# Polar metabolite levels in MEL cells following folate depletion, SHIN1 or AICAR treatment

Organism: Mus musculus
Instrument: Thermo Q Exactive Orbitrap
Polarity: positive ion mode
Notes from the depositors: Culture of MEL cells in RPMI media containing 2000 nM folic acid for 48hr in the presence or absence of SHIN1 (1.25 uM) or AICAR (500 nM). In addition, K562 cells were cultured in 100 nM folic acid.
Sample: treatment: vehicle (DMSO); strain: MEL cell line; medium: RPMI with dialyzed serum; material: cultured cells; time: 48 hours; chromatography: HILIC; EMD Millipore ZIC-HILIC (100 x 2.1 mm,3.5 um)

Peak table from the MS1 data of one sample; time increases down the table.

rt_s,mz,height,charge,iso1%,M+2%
171,213.124,5.1e5,-,-,-
171,270.072,4.9e5,-,-,-
171,74.060,4.2e5,-,-,-
171,470.132,4.1e5,1,11,-
171,206.103,3.8e5,-,-,-
171,229.155,3.7e5,-,-,-
171,238.092,3.4e5,-,-,-
171,749.620,3.4e5,-,-,-
171,358.207,3.3e5,-,-,-
171,379.099,3.2e5,-,-,-
171,274.056,3.2e5,-,-,-
171,210.088,3.2e5,-,-,-
171,156.029,3.1e5,-,-,-
171,338.109,3.0e5,-,-,-
171,236.077,3.0e5,-,-,-
171,354.120,2.8e5,-,-,-
171,315.071,2.7e5,-,-,-
171,81.394,2.5e5,-,-,-
172,191.055,1.4e6,-,-,-
172,145.061,1.3e6,-,-,-
172,156.066,1.2e6,-,-,-
172,162.088,9.9e5,-,-,-
172,226.035,5.8e5,-,-,-
172,159.029,5.6e5,-,-,-
172,299.105,5.1e5,-,-,-
172,358.061,3.3e5,-,-,-
172,384.114,2.7e5,-,-,-
172,436.138,2.6e5,1,12,24
174,154.098,1.0e6,-,-,-
174,195.085,6.2e5,-,-,-
174,203.103,4.6e5,-,-,-
174,136.062,4.3e5,-,-,-
174,237.061,4.1e5,-,-,-
174,771.609,3.3e5,-,-,-
174,324.093,2.9e5,-,-,-
174,253.022,2.9e5,-,-,-
174,350.125,2.8e5,-,-,-
174,359.109,2.5e5,-,-,-
174,347.109,2.4e5,-,-,-
174,334.094,2.4e5,-,-,-
174,295.054,2.4e5,-,-,-
175,199.079,1.4e6,-,-,-
175,154.050,1.4e6,-,-,-
175,214.119,1.2e6,-,-,-
175,202.180,1.0e6,-,-,-
175,246.061,9.5e5,-,-,-
175,315.082,8.3e5,-,-,-
175,351.121,8.2e5,1,25,-
175,265.108,7.8e5,-,-,-
175,235.108,6.2e5,-,-,-
175,256.093,5.5e5,-,-,-
175,316.084,5.1e5,1,9,-
175,322.113,4.7e5,-,-,-
175,731.543,4.0e5,-,-,-
175,226.180,3.5e5,-,-,-
175,148.097,3.5e5,-,-,-
175,334.077,2.9e5,-,-,-
175,382.115,2.3e5,-,-,-
175,263.076,1.1e6,1,4,-
175,285.089,6.8e5,-,-,-
176,273.108,2.2e6,1,15,-
176,179.043,1.6e6,-,-,-
176,166.061,1.5e6,-,-,-
176,157.054,1.5e6,-,-,-
176,157.055,1.2e6,-,-,-
176,159.065,1.0e6,-,-,-
176,244.043,1.0e6,-,-,-
176,242.064,9.0e5,-,-,-
176,329.098,6.4e5,-,-,-
176,468.116,4.3e5,-,-,-
176,140.034,3.4e5,-,-,-
176,327.066,3.3e5,-,-,-
176,79.029,3.2e5,-,-,-
176,371.120,3.1e5,-,-,-
176,440.121,3.0e5,-,-,-
176,261.072,3.0e5,-,-,-
176,310.113,2.8e5,-,-,-
176,254.114,2.7e5,-,-,-
176,348.326,2.4e5,-,-,-
176,254.077,2.4e5,-,-,-
178,278.087,2.1e6,-,-,-
178,118.050,1.3e6,-,-,-
178,148.051,1.1e6,-,-,-
178,157.068,8.8e5,-,-,-
178,288.071,8.1e5,-,-,-
178,283.110,4.0e5,-,-,-
178,157.009,3.7e5,-,-,-
178,352.105,1.2e6,1,7,-
179,168.077,1.2e6,-,-,-
179,318.080,1.1e6,1,5,-
179,158.045,8.8e5,-,-,-
179,233.077,7.5e5,-,-,-
179,239.087,6.9e5,-,-,-
179,437.121,6.0e5,-,-,-
179,288.135,4.1e5,-,-,-
179,351.108,3.4e5,-,-,-
179,347.120,3.4e5,-,-,-
179,297.119,3.4e5,-,-,-
179,371.089,3.0e5,1,15,-
179,388.087,2.9e5,-,-,-
179,326.109,2.7e5,-,-,-
180,341.109,5.2e5,-,-,-
181,207.038,1.5e6,-,-,-
181,143.082,1.4e6,-,-,-
181,202.083,7.6e5,-,-,-
181,226.046,6.7e5,-,-,-
181,267.108,5.8e5,-,-,-
181,190.017,5.3e5,-,-,-
181,787.666,4.7e5,-,-,-
181,135.085,4.7e5,-,-,-
181,259.056,3.9e5,-,-,-
181,126.066,3.5e5,-,-,-
181,173.132,3.2e5,-,-,-
181,336.093,3.0e5,-,-,-
181,305.304,2.7e5,-,-,-
181,165.066,2.6e5,-,-,-
181,279.091,2.4e5,-,-,-
181,267.091,2.3e5,-,-,-
182,161.045,9.8e5,-,-,-
182,503.132,8.2e5,1,12,-
182,252.108,8.2e5,-,-,-
182,542.080,7.2e5,-,-,-
182,276.071,6.5e5,-,-,-
182,286.103,6.4e5,-,-,-
182,167.045,5.6e5,-,-,-
182,168.066,5.1e5,-,-,-
182,314.181,3.7e5,-,-,-
182,123.092,3.5e5,-,-,-
182,128.107,3.4e5,-,-,-
182,147.067,3.3e5,-,-,-
182,147.077,3.2e5,-,-,-
182,155.075,3.0e5,-,-,-
182,362.108,2.6e5,-,-,-
184,201.051,1.8e6,-,-,-
184,289.055,1.4e6,1,13,-
184,274.104,1.4e6,1,15,-
184,235.093,1.1e6,-,-,-
184,229.046,1.0e6,-,-,-
184,291.119,8.9e5,-,-,-
184,454.136,8.6e5,-,-,-
184,440.109,5.7e5,-,-,-
184,285.108,5.5e5,-,-,-
184,165.030,5.1e5,-,-,-
184,348.140,4.9e5,-,-,-
184,434.110,4.8e5,-,-,-
184,577.132,4.1e5,-,-,-
184,460.087,4.1e5,-,-,-
184,444.064,3.9e5,-,-,-
184,459.035,3.7e5,-,-,-
184,273.120,3.7e5,-,-,-
184,541.083,3.6e5,-,-,-
184,620.057,3.0e5,-,-,-
184,372.040,2.9e5,-,-,-
184,256.129,2.6e5,-,-,-
184,740.522,2.4e5,-,-,-
185,295.114,7.0e5,-,-,-
185,109.040,7.0e5,-,-,-
185,238.082,6.9e5,-,-,-
185,229.032,6.9e5,-,-,-
185,284.088,3.8e5,-,-,-
185,554.153,3.3e5,-,-,-
185,174.040,3.1e5,-,-,-
185,311.108,5.1e5,-,-,-
186,231.061,1.1e6,-,-,-
186,327.054,9.4e5,-,-,-
186,415.116,8.4e5,1,20,-
186,442.064,5.3e5,-,-,-
186,406.028,4.8e5,1,11,-
186,233.066,4.1e5,-,-,-
186,245.066,3.3e5,-,-,-
187,540.137,2.1e6,1,21,3
187,443.060,2.0e6,-,-,-
187,539.141,5.4e5,-,-,-
187,456.135,4.6e5,-,-,-
187,524.143,3.6e5,-,-,-
187,465.043,2.9e5,-,-,-
188,272.124,2.1e6,1,13,-
188,264.108,1.8e6,1,18,-
188,170.056,1.4e6,-,-,-
188,223.069,1.4e6,-,-,-
188,277.119,1.2e6,-,-,-
188,509.130,1.1e6,-,-,-
188,346.077,1.1e6,1,6,-
188,527.153,1.0e6,1,22,-
188,115.050,8.6e5,-,-,-
188,304.114,8.5e5,1,6,7
188,173.092,6.6e5,-,-,-
188,386.129,6.6e5,-,-,-
188,232.093,5.3e5,-,-,-
188,191.093,5.2e5,-,-,-
188,367.135,4.7e5,-,-,-
188,466.137,4.4e5,-,-,-
188,452.121,4.1e5,-,-,-
188,292.066,4.1e5,-,-,-
188,284.124,4.0e5,-,-,-
188,309.129,3.8e5,-,-,-
188,116.071,3.7e5,-,-,-
188,227.103,3.5e5,-,-,-
188,374.072,3.4e5,-,-,-
188,424.089,3.3e5,-,-,-
